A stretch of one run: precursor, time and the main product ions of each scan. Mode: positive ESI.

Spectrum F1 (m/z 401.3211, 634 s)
#m/z;Abund
70.9173;14
91.0496;25
99.0707;16
113.0912;14
121.0951;36
129.0662;17
149.0776;15
203.1412;14
254.2155;16
259.2010;32
267.1658;20
273.2079;18
277.2285;32
278.2165;24
295.2304;100
298.2431;18
299.2541;20
303.2780;10
336.3322;21
337.3099;12
365.2982;45
366.2970;21

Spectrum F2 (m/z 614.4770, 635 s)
#m/z;Abund
111.0755;7
171.1005;5
337.2847;5
342.1017;4
415.2531;100
416.2510;23
439.3228;7
477.3484;7
599.6255;4
614.4814;34

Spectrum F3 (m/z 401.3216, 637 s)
#m/z;Abund
91.0432;44
109.0933;52
111.0665;24
113.0876;43
116.9740;22
125.0922;23
128.1332;24
167.0383;28
217.0176;30
257.2466;22
259.2137;24
277.2089;100
281.2582;26
295.1310;22
295.2355;82
296.2274;70
302.2881;24
333.1486;26
346.0021;32
365.3042;80
366.3097;39
370.2314;22

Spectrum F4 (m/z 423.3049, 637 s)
#m/z;Abund
92.0663;1
111.1168;2
112.0955;2
136.0052;2
286.9563;1
287.0872;1
289.3443;1
307.1023;1
365.1819;2
385.3099;2
408.3466;1
421.2424;1
423.3098;100

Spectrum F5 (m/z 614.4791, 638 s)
#m/z;Abund
105.0656;8
113.0509;9
133.1271;7
266.0198;6
284.1682;7
309.1792;12
313.2495;7
327.1769;10
415.2501;100
416.2602;23
417.2571;17
417.4062;7
419.3590;8
439.3304;10
455.9861;11
547.3564;7
561.1478;9
565.9426;7
578.2723;8
581.3194;8
598.4432;10
614.4824;60

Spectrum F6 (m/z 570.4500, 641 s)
#m/z;Abund
107.0847;10
131.0627;5
278.2159;6
283.1830;7
309.1794;8
317.3249;5
320.0905;6
369.2365;6
371.2248;100
372.2288;31
373.2607;5
377.2644;6
409.1994;7
427.3528;5
476.2434;6
487.3861;7
510.4548;4
513.1385;6
551.2139;5
553.4201;5
568.4359;5
570.4468;26

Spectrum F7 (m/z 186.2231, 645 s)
#m/z;Abund
107.9959;16
128.1455;14
130.0164;6
130.1587;100
131.1574;11

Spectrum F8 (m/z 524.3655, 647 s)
#m/z;Abund
98.9938;22
104.1013;41
124.9985;29
133.0843;15
145.1384;22
326.2479;20
327.2032;96
328.2223;18
335.2870;27
337.2679;19
352.3767;19
353.3418;17
383.2361;22
383.4029;15
385.9633;16
434.0024;19
491.3779;29
495.8567;24
506.3427;20
508.3951;16
522.6089;53
524.3636;100

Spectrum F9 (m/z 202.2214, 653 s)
#m/z;Abund
91.0531;4
92.0605;6
100.1073;59
114.9464;5
142.1564;100
143.1660;12
146.1504;11

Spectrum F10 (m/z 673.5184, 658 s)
#m/z;Abund
109.0989;8
124.9931;46
125.9977;8
184.0712;14
283.1618;16
300.2466;7
302.0368;7
323.1772;16
346.1115;9
353.2190;13
394.3201;8
396.1946;9
415.2501;11
449.3448;8
459.2859;88
460.2650;30
462.2776;8
533.4061;14
534.3922;8
591.3937;11
655.5070;13
673.5275;100

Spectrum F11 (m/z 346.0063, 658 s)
#m/z;Abund
95.0806;34
97.0727;41
99.0920;49
102.0627;32
103.0502;34
111.0882;37
112.1021;100
113.1146;39
131.9818;41
174.0036;36
231.0222;30
258.0239;77
260.2493;36
271.1289;24
276.2031;30
292.2294;23
294.1701;27
302.0074;96
303.0095;39
313.2690;62
314.2207;26
327.2054;40

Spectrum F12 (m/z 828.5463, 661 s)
#m/z;Abund
104.1056;16
284.0044;25
292.2997;14
303.1911;14
371.7660;13
391.3353;16
447.0944;13
499.3290;11
526.3739;15
539.3888;11
542.1880;14
585.3492;14
624.6987;11
646.4246;15
666.4583;14
717.4188;13
769.4817;13
770.4854;19
795.5345;13
812.4998;12
813.6158;14
828.5562;100

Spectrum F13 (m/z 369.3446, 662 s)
#m/z;Abund
91.0483;100
95.0780;83
103.0472;60
105.0710;81
107.0967;53
109.1025;53
119.0823;57
133.1038;32
137.1230;37
139.1423;22
145.1003;43
147.1192;46
243.1912;24
264.9789;35
265.9936;24
273.2633;33
282.2368;32
287.2741;34
289.2691;23
291.2444;34
322.2950;24
335.2881;24

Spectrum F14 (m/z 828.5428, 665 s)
#m/z;Abund
61.0469;77
99.0742;64
117.0654;66
123.1093;91
124.9939;66
157.1013;70
184.0903;64
285.0155;60
355.0530;85
424.3321;72
524.3658;62
551.3325;68
557.4904;62
677.3867;68
695.4839;96
708.2110;64
741.5273;72
769.4919;66
790.9498;100
795.4865;74
796.6119;62
806.5980;60

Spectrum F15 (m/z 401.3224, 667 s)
#m/z;Abund
93.0677;23
100.1097;14
105.0643;36
107.0898;20
247.2444;14
259.2009;18
273.2785;14
277.2095;100
281.2122;16
281.2922;16
295.2216;94
311.2838;15
319.3092;14
346.0221;16
347.2970;28
354.2741;17
365.3110;41
366.3054;21
367.3248;26
383.2084;16
385.3403;18
399.3073;68

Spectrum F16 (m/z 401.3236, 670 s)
#m/z;Abund
91.0513;15
93.0665;24
94.0772;17
103.0539;15
105.0734;15
106.8879;16
109.1146;14
114.0999;19
117.0612;14
121.1000;39
135.0771;21
142.1545;15
277.2137;55
279.2255;14
285.2469;15
295.2203;100
365.2994;71
367.3190;23
383.3356;22
385.3464;31
386.3538;15
399.3090;26

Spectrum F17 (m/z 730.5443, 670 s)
#m/z;Abund
98.9839;5
104.1025;6
109.0987;2
124.9997;13
184.0693;10
331.0161;2
369.3248;2
422.4578;3
523.2981;2
589.5093;7
613.0674;2
653.3503;2
668.4715;2
675.3440;2
692.4854;2
713.4412;3
726.5728;2
727.5528;5
728.2263;3
728.6027;3
728.7626;2
730.5416;100

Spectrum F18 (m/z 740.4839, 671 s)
#m/z;Abund
102.0846;3
107.0816;3
109.0984;3
125.0043;3
146.9818;3
184.0730;3
341.1691;2
361.2674;4
468.3896;2
597.4650;3
598.4800;7
599.4979;15
600.5120;4
601.5165;60
602.1128;2
602.5298;25
603.5214;5
722.4656;3
737.5153;2
738.4771;13
740.4824;100

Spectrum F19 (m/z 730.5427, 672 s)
#m/z;Abund
121.1050;2
124.9997;11
127.0006;2
184.0765;6
263.2517;2
284.3084;2
339.7418;2
514.8203;2
543.7554;2
548.5530;2
566.3552;2
583.3406;4
586.8841;2
588.3517;1
589.5345;2
633.4234;3
634.4704;2
680.4183;2
709.4583;2
711.5742;3
727.6299;2
730.5458;100

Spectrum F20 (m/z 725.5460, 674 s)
#m/z;Abund
107.0774;4
122.0860;4
123.1072;4
163.9009;4
285.7062;5
309.2682;4
341.3472;5
361.2692;17
364.2558;13
428.2060;4
502.5024;6
542.4922;4
583.5120;4
586.7047;5
587.4641;5
665.4287;5
666.4886;20
667.4871;8
706.4343;4
711.5846;4
723.5305;5
725.5527;100

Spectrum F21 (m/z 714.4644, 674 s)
#m/z;Abund
95.0910;6
98.9771;8
109.0889;7
124.9972;29
259.0326;7
306.2814;12
344.0221;6
373.1941;6
503.3136;14
503.4920;13
575.5009;100
576.5056;30
577.5350;16
615.3167;8
633.4328;9
671.4597;7
698.4023;7
700.6373;6
703.5921;10
704.5959;8
711.4260;9
712.4605;15

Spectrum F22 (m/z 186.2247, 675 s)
#m/z;Abund
130.1594;100
131.1625;14

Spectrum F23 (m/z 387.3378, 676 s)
#m/z;Abund
95.0755;100
97.0964;55
101.0543;65
105.0656;41
107.0824;45
111.0385;28
112.0911;24
120.0634;23
129.0513;23
131.0827;20
132.1445;23
133.1037;31
147.0781;24
161.1203;31
253.2792;26
254.2368;20
263.2782;26
281.2432;83
299.2475;27
300.2711;26
350.2572;23
385.2645;25

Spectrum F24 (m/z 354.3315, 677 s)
#m/z;Abund
93.0636;12
95.0828;38
97.0568;24
107.1086;19
109.0976;25
110.1057;9
111.0779;17
112.1186;12
115.1113;8
121.1062;9
125.0920;10
137.0896;10
274.2377;10
301.2903;49
302.2946;31
309.3191;38
310.0082;10
313.3145;10
319.2954;100
320.3043;29
336.3270;40
352.3746;10

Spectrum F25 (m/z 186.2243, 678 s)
#m/z;Abund
128.1398;53
130.1662;58
131.1498;5
186.2242;100

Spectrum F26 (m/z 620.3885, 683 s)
#m/z;Abund
91.0000;3
98.9808;6
104.1079;4
124.9933;19
159.1189;3
184.0753;3
268.0016;3
297.2513;3
326.8686;3
377.2019;3
384.4352;4
409.3364;3
415.2207;3
479.3852;4
501.1304;4
540.3853;3
585.3230;3
587.4398;4
601.2535;3
605.1331;4
618.4329;4
620.3928;100

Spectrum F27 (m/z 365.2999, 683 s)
#m/z;Abund
99.0866;92
113.1188;38
132.9904;30
255.1161;30
257.9333;10
258.0283;100
269.1969;66
293.1464;60
301.9956;78
302.0884;32
303.0131;72
329.0280;16
329.2545;80
329.6585;16
339.8244;48
346.0129;70
347.2599;72
349.3072;60

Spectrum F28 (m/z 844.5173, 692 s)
#m/z;Abund
267.1790;7
283.9783;19
333.2492;12
399.3845;17
411.3184;13
573.2996;12
601.4994;11
623.6240;13
662.4977;12
687.4998;17
725.5244;21
732.4836;12
746.7191;17
767.4534;17
786.4166;29
787.0309;9
787.3964;12
825.6329;5
829.5909;16
841.7700;10
842.9599;9
844.5241;100

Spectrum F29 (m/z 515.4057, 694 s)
#m/z;Abund
115.0796;76
143.0098;89
299.1693;53
302.0086;60
310.2993;93
327.2030;40
328.2080;75
329.2356;93
337.0191;67
341.9880;53
343.9933;56
359.3087;65
387.3027;64
401.3179;51
424.3090;69
435.3617;51
449.3929;82
457.2326;65
475.3288;49
499.3643;100
512.0370;51
513.3990;67

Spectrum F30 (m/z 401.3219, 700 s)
#m/z;Abund
95.0782;15
97.1118;12
98.0900;11
107.0958;22
109.0643;15
111.1143;19
128.1388;16
129.1218;13
143.1708;14
147.1127;10
149.0858;15
263.2417;13
277.2157;100
278.2054;12
280.9593;12
294.9704;10
295.2429;19
342.2805;10
347.2745;20
365.3091;37
366.2943;13
399.3343;20

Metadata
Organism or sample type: Homo sapiens
Instrument: micrOTOF-Q II
Study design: Metabolomics and lipidomics of cells infected with SARS-CoV-2 to find biomarkers of the inflammatory condition.
Method: HPLC-MS, micrOTOF-Q II
Title: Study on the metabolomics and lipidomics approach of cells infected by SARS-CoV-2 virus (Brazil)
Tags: mass spectrometry, metabolomics, lipidomics, SARS-CoV-2
Repository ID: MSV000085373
